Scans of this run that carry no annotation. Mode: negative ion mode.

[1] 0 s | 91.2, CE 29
88.1 , 1; 90.8 , 999

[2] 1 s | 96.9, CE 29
52.8 , 33; 96.7 , 999

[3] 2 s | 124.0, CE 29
59.1 , 12; 59.7 , 27; 61.8 , 999; 74.9 , 11; 76.6 , 12; 78.0 , 24; 79.6 , 627; 91.9 , 80; 92.9 , 34; 103.9 , 13; 104.8 , 47; 123.8 , 455

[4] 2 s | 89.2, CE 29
70.9 , 788; 86.9 , 999

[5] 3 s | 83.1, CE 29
82.8 , 999

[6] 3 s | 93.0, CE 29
73.9 , 2; 90.1 , 1; 92.7 , 999

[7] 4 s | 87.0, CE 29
86.6 , 999

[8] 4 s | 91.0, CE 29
70.9 , 4; 88.9 , 1; 90.7 , 999

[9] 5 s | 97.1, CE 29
52.7 , 44; 96.7 , 999

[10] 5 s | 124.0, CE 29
59.9 , 19; 61.7 , 999; 78.5 , 49; 79.6 , 850; 91.7 , 30; 92.9 , 20; 103.8 , 62; 104.8 , 59; 105.9 , 29; 123.7 , 332

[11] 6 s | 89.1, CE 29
60.9 , 1; 88.8 , 999

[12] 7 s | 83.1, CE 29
82.8 , 999

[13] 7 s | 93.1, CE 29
91.9 , 40; 92.9 , 999

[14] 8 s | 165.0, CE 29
61.0 , 108; 73.9 , 228; 74.8 , 165; 75.8 , 96; 86.8 , 153; 90.9 , 95; 92.7 , 165; 99.8 , 86; 100.8 , 119; 101.9 , 999; 102.8 , 307; 105.8 , 96; 119.1 , 172; 120.1 , 200; 120.9 , 767; 121.9 , 185; 132.0 , 111; 133.1 , 305; 133.9 , 101; 135.0 , 116; 136.0 , 331; 136.9 , 583; 138.1 , 82; 146.8 , 365; 147.9 , 103; 148.9 , 963; 149.9 , 171; 164.9 , 446

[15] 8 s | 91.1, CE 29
71.9 , 2; 90.7 , 999

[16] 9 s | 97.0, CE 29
52.8 , 35; 96.7 , 999

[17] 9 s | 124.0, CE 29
59.8 , 55; 61.7 , 999; 79.0 , 165; 79.8 , 659; 91.8 , 14; 94.6 , 30; 103.9 , 26; 104.9 , 160; 105.9 , 24; 124.0 , 456

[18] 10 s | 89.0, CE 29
87.8 , 79; 88.7 , 999

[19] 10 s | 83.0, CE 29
82.7 , 999

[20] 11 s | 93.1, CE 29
92.7 , 999

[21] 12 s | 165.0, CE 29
60.8 , 74; 73.7 , 193; 74.7 , 203; 75.8 , 100; 86.8 , 63; 91.8 , 70; 92.8 , 199; 99.8 , 62; 100.8 , 140; 101.9 , 678; 102.9 , 126; 106.0 , 68; 116.8 , 49; 117.9 , 85; 119.0 , 61; 119.9 , 148; 121.0 , 809; 121.9 , 51; 132.9 , 196; 133.8 , 126; 134.9 , 128; 135.8 , 405; 137.0 , 999; 145.0 , 56; 146.9 , 205; 148.8 , 891; 149.8 , 87; 164.9 , 330

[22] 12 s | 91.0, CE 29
59.0 , 2; 60.9 , 1; 73.0 , 2; 90.8 , 999

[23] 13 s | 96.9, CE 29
52.7 , 43; 96.7 , 999

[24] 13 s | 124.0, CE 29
58.8 , 11; 59.7 , 37; 61.8 , 999; 78.7 , 54; 79.6 , 622; 91.9 , 34; 92.8 , 18; 94.8 , 13; 104.8 , 105; 123.9 , 569

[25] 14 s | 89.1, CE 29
87.9 , 87; 88.8 , 999

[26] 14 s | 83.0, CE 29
82.8 , 999

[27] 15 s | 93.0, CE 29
73.9 , 4; 92.8 , 999

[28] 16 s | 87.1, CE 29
85.9 , 62; 86.8 , 999

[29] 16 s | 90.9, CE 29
59.0 , 1; 90.7 , 999

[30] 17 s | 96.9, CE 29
52.8 , 35; 96.7 , 999

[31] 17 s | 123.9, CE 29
61.7 , 999; 77.7 , 13; 79.5 , 850; 80.6 , 20; 88.8 , 14; 91.0 , 11; 92.7 , 29; 103.9 , 48; 105.0 , 81; 105.6 , 43; 123.8 , 450

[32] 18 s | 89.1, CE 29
88.0 , 96; 88.7 , 999

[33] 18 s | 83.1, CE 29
82.1 , 31; 82.8 , 999

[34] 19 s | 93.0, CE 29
73.9 , 5; 92.8 , 999

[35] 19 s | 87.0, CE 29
85.7 , 55; 86.7 , 999

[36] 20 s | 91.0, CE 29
58.9 , 1; 71.9 , 3; 73.0 , 1; 74.9 , 1; 90.7 , 999

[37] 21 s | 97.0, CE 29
52.8 , 30; 96.7 , 999

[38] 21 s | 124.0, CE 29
58.8 , 11; 59.9 , 26; 61.7 , 999; 79.7 , 618; 97.1 , 16; 103.8 , 43; 104.9 , 92; 105.7 , 15; 123.9 , 350

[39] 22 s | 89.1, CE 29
88.0 , 89; 88.8 , 999

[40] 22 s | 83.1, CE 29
81.7 , 12; 82.7 , 999

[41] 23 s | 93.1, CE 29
59.0 , 1; 61.9 , 1; 92.8 , 999

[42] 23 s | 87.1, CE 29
86.7 , 999

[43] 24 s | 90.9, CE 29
72.9 , 3; 88.9 , 4; 90.8 , 999

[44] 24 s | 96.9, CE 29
52.8 , 21; 96.8 , 999

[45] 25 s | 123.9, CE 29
59.9 , 22; 61.8 , 999; 79.1 , 313; 79.7 , 655; 81.9 , 22; 91.8 , 37; 93.6 , 39; 95.1 , 15; 96.9 , 18; 103.9 , 12; 104.9 , 161; 108.0 , 15; 123.9 , 652

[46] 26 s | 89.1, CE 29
58.9 , 999

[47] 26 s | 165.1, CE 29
60.6 , 38; 73.8 , 176; 74.9 , 269; 75.9 , 63; 84.0 , 72; 84.9 , 88; 86.8 , 61; 90.8 , 49; 92.9 , 155; 99.8 , 41; 100.7 , 153; 101.9 , 999; 102.8 , 209; 118.1 , 51; 118.9 , 99; 119.8 , 84; 120.9 , 552; 121.7 , 38; 131.8 , 34; 132.9 , 170; 134.0 , 68; 135.1 , 72; 135.9 , 291; 136.9 , 739; 146.9 , 200; 148.9 , 890; 150.0 , 95; 164.9 , 260

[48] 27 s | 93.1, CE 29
73.0 , 1; 92.8 , 999

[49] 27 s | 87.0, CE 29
68.9 , 1; 86.7 , 999

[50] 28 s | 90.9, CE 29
58.9 , 1; 61.1 , 1; 72.0 , 4; 73.0 , 3; 90.8 , 999

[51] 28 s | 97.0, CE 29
52.7 , 40; 96.7 , 999

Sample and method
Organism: Nicotiana tabacum
Strain: White Burley
Material: leaf
Method: LC-MS negative ion mode, Thermo LTQ
Project: M-CMV infected Nicotiana tabacum
